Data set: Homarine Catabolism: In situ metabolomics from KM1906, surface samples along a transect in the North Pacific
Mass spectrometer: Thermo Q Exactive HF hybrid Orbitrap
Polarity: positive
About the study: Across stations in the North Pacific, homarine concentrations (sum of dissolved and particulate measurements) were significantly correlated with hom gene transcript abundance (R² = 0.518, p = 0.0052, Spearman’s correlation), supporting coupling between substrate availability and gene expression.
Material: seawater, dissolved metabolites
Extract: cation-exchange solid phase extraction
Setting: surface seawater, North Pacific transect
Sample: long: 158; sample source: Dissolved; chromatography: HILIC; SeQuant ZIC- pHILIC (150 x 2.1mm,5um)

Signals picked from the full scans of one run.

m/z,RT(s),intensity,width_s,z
391.961,235,2.7e4,14,-
209.102,235,2.0e4,29,-
105.034,235,1.9e4,11,-
234.134,235,1.8e4,12,-
200.128,235,1.7e4,7,-
124.397,235,1.7e4,17,-
182.118,236,3.0e4,37,-
475.298,236,2.5e4,94,-
314.147,236,2.2e4,52,-
225.134,236,2.2e4,94,-
302.305,236,1.9e4,31,-
359.054,236,1.8e4,8,-
108.045,236,1.7e4,8,-
264.160,236,1.6e4,17,-
425.267,236,1.6e4,13,-
148.039,237,3.1e4,41,-
709.515,237,1.8e4,17,-
371.327,237,1.8e4,13,-
115.076,237,1.7e4,15,-
113.071,237,1.5e4,17,-
147.080,238,2.5e4,51,-
147.984,238,1.9e4,15,-
374.020,239,3.4e4,36,-
340.348,239,1.9e4,44,-
356.279,240,2.8e4,17,-
168.065,240,1.8e4,10,-
111.081,240,1.7e4,17,-
399.395,240,1.6e4,13,-
123.683,240,1.6e4,14,-
136.112,240,1.8e4,29,-
381.384,240,1.5e4,9,-
84.058,241,3.1e4,8,-
160.133,241,2.4e4,121,-
218.211,241,2.3e4,29,-
334.310,241,2.2e4,8,-
288.113,241,1.9e4,7,-
256.059,241,1.9e4,9,-
227.201,241,1.8e4,44,-
316.285,241,1.8e4,33,-
103.956,241,1.8e4,6,-
338.056,242,3.1e4,14,-
154.123,242,1.7e4,10,-
460.269,242,1.7e4,15,-
234.918,242,1.6e4,6,-
139.112,243,2.1e4,23,-
139.075,243,1.8e4,54,-
151.050,243,1.7e4,17,-
88.096,243,1.7e4,5,-
157.097,244,1.7e4,5,-
148.051,244,1.6e4,15,-
478.865,245,3.5e4,8,-
79.042,245,2.5e4,32,-
141.091,245,1.7e4,19,-
185.184,245,1.7e4,4,-
146.081,246,4.6e4,22,-
240.066,246,2.2e4,33,-
416.373,246,1.8e4,15,-
115.076,247,1.8e4,6,-
113.060,247,1.8e4,24,-
192.123,247,1.6e4,20,-
126.055,248,5.4e4,20,-
141.066,248,3.7e4,30,-
358.234,248,2.2e4,12,-
428.275,248,2.0e4,30,-
165.139,248,1.9e4,36,-
213.113,248,1.8e4,20,-
143.107,248,1.8e4,12,-
339.088,248,1.8e4,31,-
482.406,248,1.7e4,9,-
183.149,249,2.5e4,21,-
318.300,249,2.2e4,15,-
199.049,249,2.1e4,78,-
497.970,249,1.7e4,19,-
258.279,249,1.6e4,8,-
123.683,249,1.6e4,6,-
225.123,249,1.6e4,14,-
115.087,250,2.3e4,89,-
84.081,250,2.2e4,22,-
166.086,250,1.7e4,11,-
105.070,251,1.8e4,5,-
302.305,251,1.8e4,5,-
168.065,251,1.6e4,5,-
63.064,251,1.6e4,5,-
394.353,252,1.7e4,27,-
132.121,252,1.7e4,7,-
258.170,252,1.5e4,13,-
227.370,253,2.6e4,29,-
150.066,253,2.2e4,38,-
237.066,253,1.7e4,8,-
141.113,254,7.4e4,19,-
256.059,254,2.0e4,20,-
117.139,254,2.0e4,131,-
239.128,254,1.5e4,6,-
214.050,255,2.7e4,6,-
334.310,255,1.9e4,16,-
150.085,257,3.1e4,39,-
101.108,257,2.9e4,86,-
190.069,257,2.4e4,19,-
438.379,257,2.4e4,18,-
230.175,257,1.8e4,19,-
88.096,257,1.7e4,27,-
136.051,258,2.8e4,22,-
552.871,258,2.1e4,34,-
218.073,259,3.0e4,31,-
234.918,259,2.3e4,20,-
153.091,259,1.6e4,28,-
170.045,260,5.3e4,21,-
401.887,260,2.7e4,54,-
152.034,260,2.2e4,15,-
358.234,260,1.9e4,8,-
209.013,260,1.6e4,13,-
127.075,260,1.5e4,31,-
135.055,261,4.0e4,22,-
112.051,261,4.0e4,38,-
187.061,261,2.6e4,31,-
117.066,261,2.5e4,21,-
302.305,261,1.7e4,17,-
170.154,262,2.0e4,31,-
124.112,262,1.6e4,12,-
143.054,263,4.0e4,21,-
185.154,263,1.5e4,6,-
201.074,264,3.7e4,36,-
136.076,264,1.6e4,9,-
139.112,264,1.5e4,12,-
135.097,265,3.6e4,27,-
456.883,265,1.7e4,16,-
438.379,266,2.0e4,12,-
65.027,266,1.9e4,19,-
405.135,267,5.1e4,37,-
126.066,267,1.6e4,7,-
219.134,267,1.6e4,26,-
208.191,267,1.6e4,32,-
154.050,268,4.7e4,30,-
117.111,268,3.1e4,91,-
105.034,269,1.7e4,21,-
284.295,270,1.5e4,19,-
186.066,271,8.0e4,38,-
113.079,271,1.7e4,6,-
183.998,271,1.5e4,14,-
364.342,271,1.5e4,6,-
209.102,272,2.1e4,10,-
238.061,272,1.6e4,6,-
249.185,272,1.6e4,10,-
227.368,273,1.8e4,9,-
156.991,273,1.7e4,11,-
246.134,274,2.3e4,31,-
167.045,274,1.6e4,21,-
153.066,274,1.5e4,12,-
107.061,275,5.8e4,9,-
110.072,275,5.5e4,7,-
187.999,275,4.4e4,16,-
111.067,275,4.4e4,8,-
212.033,275,2.8e4,63,-
121.040,275,2.7e4,25,-
108.045,275,2.7e4,23,-
135.067,275,2.3e4,11,-
158.096,275,2.3e4,38,-
230.045,275,2.0e4,19,-
104.037,275,1.7e4,18,-
99.056,276,6.9e4,36,-
120.056,276,5.5e4,9,-
111.056,276,4.5e4,10,-
235.108,276,4.4e4,30,-
69.045,276,4.3e4,17,-
123.055,276,4.2e4,9,-
84.056,276,3.4e4,19,-
144.081,276,3.0e4,22,-
130.109,276,2.6e4,14,-
128.144,276,2.4e4,29,-
98.024,276,2.3e4,16,-
120.081,276,2.0e4,7,-
142.004,276,1.9e4,33,-
192.123,276,1.9e4,13,-
104.107,276,1.9e4,21,-
222.112,276,1.8e4,15,-
150.128,276,1.8e4,10,-
432.238,276,1.7e4,22,-
227.201,276,1.6e4,12,-
204.066,276,1.6e4,25,-
150.055,277,5.7e4,33,-
140.071,277,5.5e4,33,-
73.040,277,2.0e4,14,-
198.149,277,1.6e4,10,-
359.054,277,1.5e4,12,-
183.160,277,2.0e4,59,-
297.041,277,1.7e4,10,-
127.075,277,1.6e4,16,-
709.515,278,2.3e4,43,-
105.070,278,2.3e4,27,-
134.096,278,1.9e4,15,-
217.159,278,1.8e4,15,-
173.043,278,1.6e4,17,-
157.170,278,1.6e4,11,-
113.071,279,2.6e4,17,-
339.088,279,2.2e4,15,-
399.395,279,1.9e4,32,-
157.061,279,1.7e4,19,-
91.030,280,6.9e4,316,-
77.039,280,3.0e4,12,-
428.276,280,2.1e4,5,-
401.887,280,1.9e4,13,-
173.128,280,1.7e4,15,-
246.243,280,1.6e4,49,-
273.089,281,8.0e4,28,-
354.099,281,4.0e4,31,-
112.040,281,2.6e4,41,-
115.076,281,2.1e4,5,-
148.039,281,1.8e4,48,-
186.112,282,2.4e4,27,-
356.279,282,2.2e4,57,-
437.346,282,2.0e4,6,-
273.254,282,1.9e4,6,-
91.051,283,2.4e4,60,-
227.367,283,2.3e4,9,-
140.054,283,1.7e4,29,-
117.066,283,1.6e4,11,-
153.077,283,1.6e4,11,-
150.027,284,2.6e4,36,-
258.170,285,3.2e4,27,-
346.025,285,2.6e4,21,-
230.056,285,2.3e4,32,-
165.139,285,1.9e4,15,-
273.975,285,1.8e4,5,-
97.992,286,2.6e4,76,-
126.066,286,2.5e4,17,-
193.095,286,2.4e4,75,-
168.946,286,2.4e4,11,-
340.348,286,2.3e4,20,-
142.086,286,2.3e4,31,-
493.327,286,2.1e4,38,-
136.112,286,1.7e4,8,-
160.023,287,1.9e4,16,-
88.095,287,1.6e4,9,-
262.238,287,1.6e4,19,-
105.045,288,4.3e4,181,-
278.903,288,3.6e4,64,-
196.091,288,3.1e4,22,-
95.802,288,2.8e4,16,-
96.289,288,2.7e4,18,-
218.936,288,2.3e4,51,-
142.004,288,2.3e4,28,-
153.091,288,2.2e4,6,-
302.305,288,2.0e4,9,-
180.102,288,2.0e4,6,-
183.169,288,1.9e4,53,-
181.163,288,1.7e4,8,-
316.285,288,1.7e4,6,-
140.071,288,4.6e4,10,-
289.248,288,2.8e4,40,-
304.248,288,2.3e4,30,-
130.109,288,1.6e4,6,-
170.117,289,2.0e4,23,-
537.166,289,1.9e4,11,-
67.030,289,1.9e4,13,-
381.384,289,1.6e4,18,-
164.053,290,5.5e4,35,-
145.040,290,3.5e4,13,-
137.071,290,2.9e4,27,-
168.065,290,2.7e4,43,-
186.149,290,2.4e4,36,-
234.134,290,2.2e4,38,-
113.060,290,2.1e4,16,-
208.934,290,1.7e4,11,-
200.128,291,3.6e4,64,-
382.130,291,2.7e4,21,-
125.082,291,2.6e4,55,-
132.121,291,2.5e4,24,-
68.050,291,2.5e4,24,-
230.065,291,2.0e4,11,-
371.327,291,1.9e4,10,-
552.871,291,1.9e4,14,-
398.994,291,1.8e4,28,-
240.065,291,1.6e4,8,-
136.062,292,6.3e4,33,-
147.080,292,2.1e4,20,-
111.081,292,2.0e4,15,-
95.995,292,2.0e4,9,-
251.223,292,2.0e4,25,-
382.876,292,1.7e4,15,-
437.346,292,1.6e4,19,-
211.169,292,1.5e4,8,-
340.268,293,7.7e4,202,-
84.058,293,3.0e4,26,-
96.095,293,2.9e4,16,-
208.169,293,2.9e4,13,-
195.122,293,2.7e4,21,-
273.975,293,2.6e4,9,-
428.276,293,1.9e4,13,-
182.027,293,1.8e4,24,-
258.279,293,1.6e4,8,-
141.047,294,9.2e4,29,-
98.049,294,6.2e4,26,-
244.264,294,3.2e4,122,-
339.088,294,2.5e4,16,-
78.956,294,1.9e4,6,-
225.134,295,3.6e4,18,-
401.887,295,1.9e4,9,-
126.128,295,1.7e4,8,-
313.143,297,8.5e4,443,-
420.332,297,4.3e4,141,-
199.054,297,2.7e4,39,-
124.112,297,1.8e4,10,-
262.238,297,1.8e4,16,-
278.211,297,1.8e4,9,-
416.373,297,1.8e4,9,-
144.102,297,1.6e4,13,-
213.160,298,2.5e4,39,-
157.170,298,2.4e4,18,-
391.960,298,2.2e4,14,-
316.285,298,2.0e4,11,-
185.154,298,2.0e4,18,-
172.170,298,1.5e4,7,-
203.045,298,4.9e4,36,-
355.368,298,3.9e4,18,-
178.986,298,2.9e4,81,-
204.066,298,2.5e4,28,-
261.143,298,1.7e4,17,-
211.108,299,3.3e4,62,-
218.211,299,2.3e4,50,-
338.056,299,2.1e4,6,-
125.096,299,1.9e4,11,-
139.075,299,1.8e4,11,-
96.094,299,1.7e4,5,-
137.107,300,2.7e4,53,-
371.327,300,1.8e4,22,-
181.014,300,1.6e4,11,-
139.112,301,1.9e4,19,-
180.102,301,1.8e4,6,-
191.111,302,2.8e4,54,-
297.041,302,1.7e4,18,-
141.113,303,7.4e4,22,-
208.181,303,1.8e4,21,-
367.332,303,1.7e4,14,-
144.077,303,1.6e4,25,-
199.049,304,2.1e4,25,-
144.081,304,1.7e4,6,-
184.038,304,1.7e4,9,-
100.040,305,3.7e4,18,-
196.080,305,2.4e4,15,-
162.066,305,2.3e4,15,-
183.185,305,1.9e4,22,-
208.191,305,1.7e4,20,-
625.158,305,1.6e4,16,-
216.020,306,4.6e4,34,-
136.076,306,1.6e4,8,-
131.043,307,5.3e4,34,-
117.066,307,2.9e4,30,-
123.941,307,2.6e4,28,-
183.160,307,2.3e4,27,-
160.097,307,1.7e4,24,-
114.066,308,2.8e4,34,-
77.039,309,2.5e4,21,-
288.112,309,2.4e4,30,-
450.185,309,2.0e4,12,-
150.128,310,1.9e4,9,-
82.066,310,1.8e4,12,-
189.148,310,1.8e4,11,-
193.134,310,2.9e4,92,-
126.091,310,1.9e4,12,-
140.011,310,1.9e4,28,-
105.034,310,1.7e4,25,-
275.277,310,1.6e4,17,-
197.128,310,1.5e4,10,-
257.153,312,7.6e4,25,-
262.172,312,2.4e4,20,-
602.082,312,1.6e4,10,-
174.055,313,2.6e4,17,-
227.200,313,2.1e4,20,-
239.096,313,2.0e4,19,-
244.118,313,1.8e4,10,-
199.144,313,1.7e4,9,-
158.096,313,1.6e4,12,-
680.480,314,2.6e4,60,-
460.270,314,1.7e4,8,-
427.108,315,2.6e4,31,-
340.348,315,2.0e4,17,-
154.119,316,7.2e4,22,-
98.985,316,4.7e4,38,-
288.253,316,1.7e4,12,-
139.075,316,1.6e4,14,-
191.045,317,1.9e4,17,-
98.090,317,1.8e4,4,-
122.060,317,1.7e4,8,-
187.050,318,6.8e4,45,-
220.133,318,6.2e4,321,-
132.066,318,4.9e4,22,-
234.185,318,3.7e4,82,-
456.883,318,2.5e4,35,-
378.905,318,2.4e4,17,-
91.123,318,2.4e4,21,-
126.075,318,2.1e4,48,-
475.297,318,2.0e4,35,-
385.975,318,2.0e4,25,-
158.081,318,1.9e4,15,-
167.045,318,1.7e4,12,-
240.142,319,6.1e4,57,-
336.326,319,5.4e4,69,-
96.056,319,3.7e4,22,-
123.055,319,3.3e4,11,-
181.108,319,2.7e4,13,-
